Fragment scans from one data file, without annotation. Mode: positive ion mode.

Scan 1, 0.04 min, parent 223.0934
56.966|86 84.960|372 122.129|63 125.855|56 133.873|68
146.809|65 155.831|72 162.969|125 163.073|95 180.980|90
223.095|999

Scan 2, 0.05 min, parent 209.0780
81.071|39 95.086|38 107.086|52 121.102|55 123.081|55
123.117|36 135.081|61 137.917|39 153.091|42 162.969|72
185.081|43 191.068|48 204.943|35 209.079|999

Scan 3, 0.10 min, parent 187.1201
51.903|73 56.966|155 70.066|129 84.960|999 102.971|111
170.879|104 172.990|350 175.002|836 176.981|310 187.121|310

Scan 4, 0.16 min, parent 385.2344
65.057|44 90.977|52 102.092|112 106.144|57 123.117|72
156.039|56 240.227|64 373.106|56 385.236|999

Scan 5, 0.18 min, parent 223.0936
65.954|43 84.960|299 92.049|49 117.116|58 121.102|68
146.974|60 162.969|65 165.089|66 198.928|84 205.780|65
223.094|999

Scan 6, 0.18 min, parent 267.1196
57.071|46 70.041|46 73.898|48 84.960|60 123.042|106
145.008|56 159.938|51 207.054|53 209.079|278 212.198|65
220.906|79 224.077|55 237.264|53 267.121|999

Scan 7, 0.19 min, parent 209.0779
62.943|33 65.921|33 75.960|32 76.960|34 77.888|37
84.960|73 93.043|35 133.101|36 135.117|61 149.060|48
162.969|53 180.926|33 191.068|45 209.079|999

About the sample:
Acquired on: Q Exactive
Study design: Chemical standards were run on a Q Exactive to build reference MS/MS spectra for the GNPS library using the MSMS-Chooser workflow. Each run is a well of a plate holding one or more standards; no experimental groups are compared.
Sample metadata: run type: standard; material: chemical standards for GNPS library
Project: MSMS-Chooser - GNPS00007
Keywords: GNPS, MSMS-Chooser, Chemical Standards
